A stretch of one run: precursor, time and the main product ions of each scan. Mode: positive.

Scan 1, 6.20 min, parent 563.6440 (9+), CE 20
  151.037, 1000
  70.065, 295
  226.067, 274
  557.975, 129
  155.077, 97
  557.641, 91
  239.151, 88
  171.074, 76
  330.201, 76
  84.080, 75
  779.916, 74
  486.719, 73
  779.411, 73
  132.099, 72

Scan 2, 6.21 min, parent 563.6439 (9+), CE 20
  151.037, 1000
  70.064, 752
  226.069, 385
  557.977, 310
  680.371, 213
  177.052, 201
  152.042, 167
  557.639, 164
  680.870, 140
  554.749, 137
  199.106, 132
  779.916, 132
  779.416, 131
  162.053, 119

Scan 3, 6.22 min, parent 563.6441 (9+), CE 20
  70.065, 1000
  151.039, 404
  226.070, 304
  680.364, 165
  86.096, 161
  120.079, 158
  779.916, 155
  430.200, 138
  370.162, 135
  414.228, 135
  779.409, 125
  268.128, 117
  338.132, 116
  143.079, 115

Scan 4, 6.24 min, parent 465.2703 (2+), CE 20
  197.126, 1000
  84.080, 445
  72.080, 363
  717.380, 312
  185.165, 263
  148.057, 241
  467.166, 241
  55.054, 218
  139.055, 204
  130.084, 190
  99.079, 178
  288.122, 176
  273.123, 173
  198.135, 164

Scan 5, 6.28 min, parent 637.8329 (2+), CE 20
  281.112, 1000
  472.754, 793
  226.069, 778
  239.097, 714
  639.337, 714
  589.908, 690
  237.075, 675
  637.831, 603
  603.969, 580
  159.112, 556
  339.165, 548
  151.037, 540
  341.261, 508
  175.078, 492

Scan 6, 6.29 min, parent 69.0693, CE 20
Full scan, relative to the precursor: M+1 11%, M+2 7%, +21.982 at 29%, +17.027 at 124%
  65.671, 1000

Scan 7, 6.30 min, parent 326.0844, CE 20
  150.054, 1000
  45.033, 470
  141.016, 272
  60.080, 239
  122.059, 229
  196.106, 148
  41.038, 141
  85.029, 134
  262.148, 124
  149.076, 103
  152.067, 103
  44.049, 102
  151.076, 102
  73.026, 99

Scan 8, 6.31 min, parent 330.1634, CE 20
  60.044, 1000
  197.127, 911
  168.101, 529
  154.085, 438
  85.027, 413
  55.054, 369
  86.096, 323
  44.049, 293
  106.048, 229
  41.040, 214
  108.080, 161
  155.070, 143
  144.099, 141
  120.009, 140

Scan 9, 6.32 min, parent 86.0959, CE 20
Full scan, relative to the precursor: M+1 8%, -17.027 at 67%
  44.979, 1000
  44.051, 625
  44.012, 602
  86.098, 511

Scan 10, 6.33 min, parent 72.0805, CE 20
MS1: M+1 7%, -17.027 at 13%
  45.035, 1000
  67.165, 114

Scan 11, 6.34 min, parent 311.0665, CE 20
  180.010, 1000
  152.016, 150
  56.048, 141
  43.018, 120
  162.020, 116
  85.028, 103
  206.025, 94
  86.096, 91
  53.038, 89
  45.033, 87
  148.038, 85
  130.047, 78
  124.020, 72
  181.012, 72

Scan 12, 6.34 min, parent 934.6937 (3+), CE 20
  934.693, 1000
  168.064, 424
  70.064, 372
  138.066, 351
  185.091, 299
  189.083, 294
  791.285, 281
  871.140, 277
  256.080, 273
  932.631, 260
  144.063, 255
  936.561, 255
  842.935, 247
  240.131, 242

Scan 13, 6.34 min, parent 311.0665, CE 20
  180.010, 1000
  206.025, 365
  152.016, 268
  43.017, 230
  56.050, 182
  148.038, 144
  44.049, 117
  181.012, 111
  162.020, 107
  42.034, 88
  85.027, 72
  84.044, 71
  60.044, 68
  45.033, 66

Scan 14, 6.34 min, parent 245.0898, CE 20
  70.028, 1000
  44.049, 854
  69.070, 811
  56.049, 693
  86.095, 632
  85.028, 453
  57.034, 418
  67.054, 378
  57.069, 343
  210.146, 312
  41.038, 280
  130.064, 264
  58.065, 229
  55.054, 189

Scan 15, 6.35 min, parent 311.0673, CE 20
  180.009, 1000
  206.024, 328
  152.015, 212
  43.018, 178
  45.033, 174
  162.020, 140
  42.033, 124
  56.049, 122
  124.020, 117
  181.011, 114
  130.048, 100
  44.050, 99
  85.028, 90
  60.044, 80

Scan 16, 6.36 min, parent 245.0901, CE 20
  44.049, 1000
  56.049, 584
  86.096, 469
  55.054, 445
  70.029, 418
  69.070, 380
  41.039, 369
  85.028, 297
  210.145, 226
  60.044, 199
  188.072, 182
  42.034, 157
  192.139, 124
  79.060, 120

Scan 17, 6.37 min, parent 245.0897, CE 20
  44.049, 1000
  86.096, 747
  56.049, 646
  41.038, 578
  70.028, 326
  69.069, 299
  85.028, 253
  130.064, 199
  55.054, 169
  57.033, 151
  164.068, 151
  82.064, 150
  192.135, 145
  210.147, 137

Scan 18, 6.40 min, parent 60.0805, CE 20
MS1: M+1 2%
  44.049, 1000

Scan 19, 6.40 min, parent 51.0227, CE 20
  50.015, 1000
  51.023, 198
  51.472, 19

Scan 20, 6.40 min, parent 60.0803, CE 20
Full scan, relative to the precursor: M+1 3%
  44.049, 1000

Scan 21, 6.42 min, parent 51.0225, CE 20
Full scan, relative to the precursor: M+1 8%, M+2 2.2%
  40.210, 1000

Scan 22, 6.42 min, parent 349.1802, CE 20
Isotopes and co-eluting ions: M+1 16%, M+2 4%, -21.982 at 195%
  349.180, 1000
  60.080, 24
  57.070, 21
  174.051, 18
  331.129, 17
  41.037, 17
  211.108, 17
  60.043, 16
  70.981, 16
  98.976, 15
  171.098, 15
  84.084, 15
  235.108, 15
  43.019, 14

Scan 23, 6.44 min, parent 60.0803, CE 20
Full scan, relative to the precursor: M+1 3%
  44.049, 1000

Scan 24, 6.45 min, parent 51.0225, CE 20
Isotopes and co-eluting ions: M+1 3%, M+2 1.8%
  51.019, 1000
  49.013, 280

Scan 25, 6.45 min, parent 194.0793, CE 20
  45.033, 1000
  125.057, 875
  53.038, 831
  194.080, 801
  149.057, 544
  93.035, 493
  41.001, 448
  41.038, 427
  93.073, 404
  103.053, 382
  55.054, 375
  150.053, 375
  53.002, 360
  43.053, 346

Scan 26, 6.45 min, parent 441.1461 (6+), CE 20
  288.070, 1000
  130.048, 617
  84.044, 461
  289.071, 415
  247.108, 287
  129.064, 195
  287.090, 195
  423.134, 191
  219.110, 171
  43.017, 151
  155.085, 151
  114.065, 142
  141.017, 139
  107.048, 132

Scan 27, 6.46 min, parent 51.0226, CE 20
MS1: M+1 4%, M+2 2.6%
  51.022, 1000
  49.070, 161

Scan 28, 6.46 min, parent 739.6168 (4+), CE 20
  739.616, 1000
  185.164, 409
  72.081, 152
  839.380, 141
  915.098, 122
  877.077, 108
  86.096, 103
  199.178, 103
  687.334, 102
  915.434, 97
  194.079, 89
  196.058, 86
  685.793, 83
  718.083, 80

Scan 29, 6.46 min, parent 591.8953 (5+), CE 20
  185.163, 1000
  686.830, 667
  86.096, 640
  840.385, 627
  213.158, 625
  686.578, 610
  839.385, 521
  44.050, 516
  658.309, 442
  754.011, 343
  625.286, 338
  796.702, 313
  630.035, 291
  796.362, 286

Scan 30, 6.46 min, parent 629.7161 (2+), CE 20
  74.005, 1000
  86.096, 915
  589.707, 915
  620.712, 854
  70.065, 842
  136.074, 782
  181.061, 751
  148.059, 727
  120.078, 691
  598.716, 624
  44.049, 582
  155.081, 545
  621.208, 540
  185.050, 533

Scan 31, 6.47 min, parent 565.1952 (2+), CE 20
  136.075, 1000
  44.049, 932
  534.193, 773
  45.034, 596
  84.080, 519
  556.190, 419
  181.060, 416
  534.696, 407
  182.063, 397
  434.153, 382
  499.649, 379
  110.023, 314
  543.191, 276
  520.199, 270

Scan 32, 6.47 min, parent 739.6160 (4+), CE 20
  739.620, 1000
  86.096, 470
  185.163, 359
  915.442, 275
  735.352, 234
  110.071, 226
  915.770, 220
  737.440, 182
  72.080, 179
  915.103, 179
  221.100, 170
  661.894, 145
  243.131, 138
  499.301, 134

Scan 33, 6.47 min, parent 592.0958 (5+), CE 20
  86.095, 1000
  185.163, 893
  213.158, 716
  686.577, 716
  686.835, 563
  44.049, 493
  658.310, 379
  199.178, 312
  840.383, 290
  110.070, 265
  840.048, 262
  686.325, 251
  70.064, 246
  839.719, 245

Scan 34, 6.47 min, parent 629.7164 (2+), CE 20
  136.075, 1000
  621.209, 875
  44.050, 638
  598.715, 604
  599.216, 559
  620.710, 483
  507.679, 458
  320.166, 418
  542.179, 398
  181.058, 370
  112.085, 362
  70.063, 356
  199.068, 347
  148.058, 345

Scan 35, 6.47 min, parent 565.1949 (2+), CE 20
  136.074, 1000
  525.187, 947
  556.189, 894
  534.193, 775
  44.049, 634
  86.095, 488
  155.080, 428
  181.058, 356
  74.006, 312
  320.172, 303
  393.164, 300
  904.326, 288
  500.186, 272
  303.141, 266

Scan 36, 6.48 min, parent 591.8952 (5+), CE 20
  86.095, 1000
  185.163, 916
  44.050, 690
  69.069, 623
  199.178, 549
  213.158, 479
  840.046, 467
  686.831, 446
  70.064, 433
  796.365, 420
  877.406, 368
  84.043, 360
  839.716, 344
  686.327, 279

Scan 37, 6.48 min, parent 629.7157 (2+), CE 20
  620.710, 1000
  44.049, 882
  621.210, 626
  136.073, 588
  148.058, 560
  547.183, 538
  599.214, 517
  533.187, 457
  181.060, 429
  507.680, 379
  598.718, 267
  598.734, 236
  112.085, 234
  110.070, 232

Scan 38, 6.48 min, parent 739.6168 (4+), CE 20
  739.617, 1000
  213.157, 187
  72.080, 163
  877.070, 98
  915.098, 93
  808.982, 89
  186.166, 87
  185.163, 77
  1256.982, 77
  877.743, 69
  639.659, 68
  698.111, 65
  717.896, 64
  686.581, 61

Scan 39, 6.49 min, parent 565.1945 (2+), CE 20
  136.074, 1000
  44.049, 961
  534.196, 774
  70.065, 549
  547.187, 367
  181.061, 321
  885.314, 312
  556.691, 308
  112.086, 304
  477.656, 271
  534.693, 265
  251.099, 260
  535.195, 243
  542.190, 228

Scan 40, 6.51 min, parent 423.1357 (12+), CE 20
  247.108, 1000
  288.068, 815
  136.072, 751
  120.078, 571
  249.107, 513
  223.106, 418
  160.075, 402
  151.034, 381
  84.042, 376
  86.097, 370
  213.122, 370
  143.083, 349
  195.135, 328
  248.088, 317

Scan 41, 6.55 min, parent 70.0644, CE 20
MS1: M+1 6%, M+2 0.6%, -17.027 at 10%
  70.068, 1000
  44.047, 663
  41.038, 589
  43.054, 589
  68.049, 568
  66.661, 95

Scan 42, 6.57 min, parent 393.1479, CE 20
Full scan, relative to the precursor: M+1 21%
  216.087, 1000
  300.105, 595
  393.148, 394
  240.085, 381
  375.135, 231
  225.065, 214
  70.065, 211
  216.100, 161
  56.048, 159
  60.052, 157
  219.062, 157
  197.126, 154
  216.130, 146
  215.122, 145

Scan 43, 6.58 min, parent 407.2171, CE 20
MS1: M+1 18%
  407.217, 1000
  85.028, 195
  227.126, 173
  44.049, 172
  55.054, 165
  60.080, 158
  229.151, 155
  188.068, 131
  130.084, 103
  247.109, 103
  136.076, 101
  228.129, 96
  146.057, 82
  273.183, 79

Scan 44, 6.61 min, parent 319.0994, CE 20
  143.069, 1000
  43.018, 879
  85.028, 308
  57.033, 279
  126.091, 155
  41.038, 131
  135.079, 117
  73.028, 111
  241.140, 106
  115.075, 103
  126.064, 94
  53.038, 93
  60.082, 88
  69.069, 88

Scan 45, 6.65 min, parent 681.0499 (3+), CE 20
  681.053, 1000
  285.154, 287
  86.095, 212
  274.087, 164
  670.343, 157
  683.331, 135
  241.084, 131
  793.878, 128
  929.881, 126
  120.082, 122
  60.043, 119
  447.089, 119
  180.137, 115
  384.189, 111

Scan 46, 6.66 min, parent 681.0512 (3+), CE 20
  681.052, 1000
  759.095, 142
  60.043, 136
  86.096, 131
  799.459, 119
  117.065, 118
  623.488, 105
  679.313, 104
  673.976, 103
  145.059, 95
  671.418, 94
  584.165, 92
  378.079, 91
  648.517, 88

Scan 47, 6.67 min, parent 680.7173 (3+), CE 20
  680.718, 1000
  183.147, 173
  731.706, 168
  675.045, 164
  214.082, 140
  60.044, 138
  651.708, 135
  243.131, 131
  811.820, 131
  204.082, 128
  41.039, 126
  232.094, 124
  543.322, 120
  449.772, 118

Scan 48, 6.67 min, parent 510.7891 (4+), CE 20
  60.044, 1000
  72.080, 808
  86.095, 695
  44.050, 620
  392.750, 615
  799.462, 572
  533.305, 562
  570.670, 492
  798.956, 476
  204.087, 460
  145.059, 455
  571.001, 449
  44.056, 412
  214.080, 412

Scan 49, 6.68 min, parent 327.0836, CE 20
  85.028, 1000
  152.068, 936
  182.048, 906
  45.034, 819
  53.039, 713
  208.025, 684
  43.018, 678
  106.063, 526
  57.034, 456
  141.064, 438
  309.144, 404
  107.085, 398
  103.055, 374
  165.093, 368

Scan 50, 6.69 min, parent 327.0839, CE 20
  45.033, 1000
  208.028, 656
  85.028, 633
  134.043, 599
  70.064, 587
  60.080, 548
  182.047, 533
  165.088, 467
  123.079, 436
  152.069, 432
  57.033, 394
  43.017, 355
  122.068, 317
  61.086, 297

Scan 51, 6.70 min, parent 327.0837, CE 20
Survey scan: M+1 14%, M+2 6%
  182.048, 1000
  55.054, 954
  85.028, 922
  147.080, 781
  60.080, 748
  152.068, 639
  79.054, 632
  149.097, 619
  208.027, 606
  160.023, 581
  144.100, 574
  45.033, 555
  55.018, 484
  105.075, 471

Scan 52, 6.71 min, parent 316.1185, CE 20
  209.043, 1000
  60.080, 841
  316.118, 685
  85.029, 587
  125.023, 455
  43.018, 324
  141.053, 235
  57.034, 217
  109.100, 215
  210.046, 199
  257.046, 135
  45.035, 105
  79.017, 95
  41.038, 93

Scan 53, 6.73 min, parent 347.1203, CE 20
  347.123, 1000
  43.017, 977
  187.107, 694
  55.055, 583
  44.049, 495
  213.098, 472
  85.028, 468
  339.996, 435
  301.115, 426
  55.016, 398
  226.605, 394
  241.099, 394
  47.031, 384
  57.069, 380

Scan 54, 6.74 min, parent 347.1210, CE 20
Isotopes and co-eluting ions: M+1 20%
  347.120, 1000
  43.017, 363
  187.142, 299
  55.054, 291
  60.080, 262
  41.038, 226
  57.070, 221
  284.091, 213
  44.049, 203
  320.127, 196
  67.054, 194
  170.057, 194
  173.105, 192
  312.088, 182

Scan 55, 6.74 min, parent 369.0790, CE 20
  193.048, 1000
  177.052, 989
  45.033, 641
  145.026, 304
  165.055, 186
  149.059, 185
  43.017, 155
  117.033, 143
  194.051, 124
  178.055, 90
  73.028, 86
  195.110, 76
  89.038, 75
  108.072, 71

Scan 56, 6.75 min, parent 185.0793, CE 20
  44.050, 1000
  109.028, 466
  86.096, 346
  53.039, 282
  72.045, 259
  110.031, 203
  41.038, 199
  98.095, 199
  111.033, 192
  128.056, 184
  54.041, 177
  43.053, 158
  72.052, 150
  69.071, 143

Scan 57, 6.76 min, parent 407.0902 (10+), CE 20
  231.060, 1000
  407.091, 555
  177.162, 499
  140.070, 288
  135.079, 276
  361.679, 248
  55.055, 241
  213.113, 235
  213.584, 223
  121.101, 210
  1124.555, 210
  213.136, 207
  41.038, 188
  265.169, 188

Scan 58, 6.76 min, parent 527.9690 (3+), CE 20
  677.892, 1000
  335.171, 817
  482.434, 779
  70.064, 664
  354.162, 664
  379.244, 635
  84.045, 596
  613.364, 596
  598.547, 586
  278.679, 558
  282.142, 558
  301.164, 558
  240.102, 548
  243.652, 548

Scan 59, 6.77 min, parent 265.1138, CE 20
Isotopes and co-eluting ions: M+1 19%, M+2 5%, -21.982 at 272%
  265.112, 1000
  130.048, 770
  43.017, 669
  164.117, 568
  67.054, 554
  58.994, 547
  45.033, 511
  172.037, 468
  146.058, 417
  43.027, 410
  57.986, 396
  220.097, 381
  152.029, 374
  121.026, 367

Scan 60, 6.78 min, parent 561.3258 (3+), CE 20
  185.163, 1000
  734.909, 954
  72.080, 722
  735.413, 719
  735.908, 453
  677.395, 439
  677.893, 383
  86.095, 369
  486.303, 286
  791.456, 260
  613.370, 240
  213.160, 235
  55.054, 226
  791.962, 213

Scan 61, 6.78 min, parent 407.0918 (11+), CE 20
  231.060, 1000
  407.092, 615
  177.165, 341
  232.095, 330
  41.038, 265
  231.109, 262
  349.185, 254
  195.135, 242
  231.128, 219
  242.076, 190
  51.022, 187
  135.114, 187
  167.068, 172
  351.218, 172

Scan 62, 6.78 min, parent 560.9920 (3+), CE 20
  734.909, 1000
  72.081, 830
  735.410, 747
  185.163, 527
  55.054, 429
  86.096, 335
  735.909, 298
  70.064, 279
  543.318, 176
  791.949, 174
  44.050, 166
  175.118, 160
  213.159, 156
  560.993, 152

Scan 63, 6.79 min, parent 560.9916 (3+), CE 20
  735.409, 1000
  734.909, 936
  735.910, 568
  213.157, 551
  185.163, 471
  72.081, 371
  736.412, 270
  677.397, 185
  791.447, 178
  86.097, 175
  543.317, 168
  770.438, 127
  158.090, 117
  656.404, 116

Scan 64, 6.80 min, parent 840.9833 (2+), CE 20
  840.983, 1000
  175.118, 108
  839.428, 75
  174.055, 56
  310.174, 56
  303.099, 53
  677.898, 47
  126.054, 39
  730.368, 33
  129.102, 30
  361.696, 30
  681.828, 29
  213.158, 28
  842.910, 27

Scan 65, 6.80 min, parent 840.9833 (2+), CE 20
  840.984, 1000
  842.485, 142
  185.163, 53
  213.124, 51
  303.099, 45
  677.396, 44
  245.097, 37
  310.174, 36
  995.243, 35
  712.335, 33
  56.050, 33
  486.307, 33
  409.219, 32
  677.902, 30

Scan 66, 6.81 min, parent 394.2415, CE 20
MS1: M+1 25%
  235.154, 1000
  220.098, 957
  219.078, 734
  394.241, 611
  55.054, 561
  226.121, 532
  295.172, 453
  263.146, 425
  341.144, 417
  70.064, 410
  122.033, 410
  156.075, 410
  232.116, 403
  247.085, 396

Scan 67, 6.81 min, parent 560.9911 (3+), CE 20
  734.909, 1000
  185.163, 682
  735.409, 598
  213.159, 257
  72.080, 239
  560.992, 210
  791.950, 204
  677.398, 203
  735.913, 201
  513.283, 141
  543.322, 141
  791.449, 132
  116.069, 130
  736.409, 115

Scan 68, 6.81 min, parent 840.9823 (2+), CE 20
  840.982, 1000
  842.489, 261
  842.984, 79
  677.393, 76
  677.897, 66
  259.137, 55
  175.116, 53
  437.205, 44
  839.430, 43
  770.445, 36
  70.066, 33
  982.592, 31
  883.522, 27
  397.108, 27

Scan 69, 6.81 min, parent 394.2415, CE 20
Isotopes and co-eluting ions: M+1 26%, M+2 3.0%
  220.102, 1000
  235.152, 844
  45.032, 789
  201.062, 703
  81.068, 586
  55.054, 562
  219.073, 555
  147.091, 547
  45.024, 539
  53.037, 531
  46.065, 500
  263.146, 484
  171.090, 469
  133.062, 438

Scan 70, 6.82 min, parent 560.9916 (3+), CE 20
  735.408, 1000
  185.163, 878
  734.908, 709
  72.081, 363
  735.913, 321
  543.319, 268
  486.299, 240
  213.157, 233
  736.411, 233
  791.453, 226
  791.948, 191
  677.394, 190
  613.366, 176
  228.132, 175

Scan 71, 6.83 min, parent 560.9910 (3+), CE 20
  734.908, 1000
  735.410, 966
  185.163, 782
  735.910, 443
  543.321, 299
  72.080, 252
  613.362, 241
  486.299, 213
  791.451, 208
  770.447, 175
  259.137, 166
  792.452, 166
  560.990, 163
  736.409, 163

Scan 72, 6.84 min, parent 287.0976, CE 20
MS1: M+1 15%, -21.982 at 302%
  287.098, 1000
  152.032, 230
  46.064, 226
  86.096, 226
  270.069, 160
  70.028, 155
  43.017, 153
  81.035, 153
  123.054, 147
  242.073, 143
  149.056, 140
  95.047, 132
  243.131, 132
  41.038, 128

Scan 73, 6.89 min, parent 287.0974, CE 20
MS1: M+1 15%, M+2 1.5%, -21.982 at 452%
  287.096, 1000
  151.045, 537
  123.053, 463
  270.070, 379
  169.057, 292
  152.031, 251
  130.044, 239
  241.096, 167
  271.090, 167
  140.071, 152
  70.027, 149
  106.024, 134
  170.042, 102
  148.075, 93

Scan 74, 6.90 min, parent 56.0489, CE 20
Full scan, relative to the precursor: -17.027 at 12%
  51.721, 1000

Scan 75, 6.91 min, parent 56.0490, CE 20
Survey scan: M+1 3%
  56.049, 1000
  48.736, 231

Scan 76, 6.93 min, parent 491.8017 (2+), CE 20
  486.304, 1000
  307.033, 847
  228.134, 806
  656.404, 806
  314.134, 750
  314.098, 694
  771.448, 625
  128.091, 597
  129.100, 597
  543.322, 597
  229.101, 583
  272.905, 583
  155.081, 569
  430.186, 556

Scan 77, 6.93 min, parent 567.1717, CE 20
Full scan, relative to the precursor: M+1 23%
  303.072, 1000
  265.117, 528
  304.072, 248
  171.110, 244
  302.209, 179
  247.165, 109
  120.009, 105
  57.053, 101
  124.005, 101
  188.125, 99
  130.048, 92
  203.136, 90
  287.098, 90
  304.046, 88

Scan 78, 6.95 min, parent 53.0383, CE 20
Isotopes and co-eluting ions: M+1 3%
  53.038, 1000
  51.024, 580
  40.018, 550
  50.015, 530
  43.989, 400

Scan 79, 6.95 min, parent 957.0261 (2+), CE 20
  957.027, 1000
  265.115, 223
  677.398, 130
  827.416, 99
  70.064, 80
  934.258, 80
  226.118, 79
  902.248, 75
  130.048, 72
  180.074, 70
  595.268, 69
  662.889, 63
  281.095, 62
  700.313, 61

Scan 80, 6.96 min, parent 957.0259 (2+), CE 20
  957.027, 1000
  677.394, 95
  331.161, 76
  265.114, 52
  525.819, 46
  265.096, 45
  762.165, 45
  960.035, 45
  233.122, 44
  895.652, 41
  947.517, 39
  616.729, 37
  726.396, 34
  816.564, 34

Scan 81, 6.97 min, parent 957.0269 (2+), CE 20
  957.027, 1000
  265.118, 110
  677.896, 74
  793.367, 72
  845.894, 64
  331.158, 61
  954.482, 58
  655.775, 57
  232.082, 56
  70.064, 46
  741.354, 45
  817.004, 45
  587.131, 43
  958.527, 42

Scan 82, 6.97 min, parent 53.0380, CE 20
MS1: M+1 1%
  51.021, 1000
  53.036, 875

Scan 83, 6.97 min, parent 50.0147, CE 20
  50.015, 1000
  46.862, 22

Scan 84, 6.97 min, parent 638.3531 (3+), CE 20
  791.449, 1000
  638.354, 989
  791.955, 894
  232.090, 547
  72.081, 544
  60.043, 525
  632.675, 521
  145.059, 506
  632.351, 506
  640.282, 494
  792.453, 464
  734.911, 456
  214.078, 422
  633.018, 411

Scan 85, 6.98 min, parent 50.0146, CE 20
  50.015, 1000
  43.988, 32

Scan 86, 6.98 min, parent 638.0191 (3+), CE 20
  791.951, 1000
  734.906, 873
  313.147, 813
  640.279, 747
  791.452, 648
  735.412, 630
  303.165, 570
  60.044, 503
  232.091, 468
  145.060, 451
  464.256, 437
  117.065, 398
  133.059, 391
  735.910, 391

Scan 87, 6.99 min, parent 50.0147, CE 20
  50.015, 1000
  41.002, 14

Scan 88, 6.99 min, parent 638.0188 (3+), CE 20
  464.250, 1000
  734.907, 923
  791.951, 878
  640.283, 827
  791.452, 774
  638.020, 768
  60.044, 536
  632.013, 440
  735.419, 408
  632.350, 378
  841.479, 366
  792.451, 351
  840.982, 342
  70.064, 333

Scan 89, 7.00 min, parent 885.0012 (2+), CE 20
  884.997, 1000
  357.173, 300
  485.795, 207
  175.118, 165
  677.397, 151
  883.388, 147
  354.219, 137
  551.767, 135
  187.068, 130
  265.120, 130
  287.101, 130
  677.897, 130
  129.064, 128
  96.049, 123

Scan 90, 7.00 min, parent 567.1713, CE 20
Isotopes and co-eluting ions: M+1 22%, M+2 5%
  303.070, 1000
  567.170, 214
  124.012, 194
  148.094, 191
  304.077, 186
  110.070, 176
  265.117, 171
  304.216, 150
  253.091, 147
  143.126, 145
  470.164, 140
  305.066, 129
  227.143, 127
  195.085, 116

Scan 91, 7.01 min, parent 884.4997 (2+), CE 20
  884.501, 1000
  886.507, 181
  886.003, 123
  882.459, 96
  385.730, 85
  711.633, 77
  677.375, 75
  525.304, 71
  546.269, 71
  553.696, 71
  642.858, 69
  859.296, 69
  567.173, 68
  95.061, 67

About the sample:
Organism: Homo sapiens
Acquired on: Bruker TIMS tof MS
Study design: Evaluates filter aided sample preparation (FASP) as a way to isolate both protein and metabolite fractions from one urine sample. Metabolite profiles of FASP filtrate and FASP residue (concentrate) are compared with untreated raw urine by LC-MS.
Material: urine
Extract: FASP residue (concentrate)
Run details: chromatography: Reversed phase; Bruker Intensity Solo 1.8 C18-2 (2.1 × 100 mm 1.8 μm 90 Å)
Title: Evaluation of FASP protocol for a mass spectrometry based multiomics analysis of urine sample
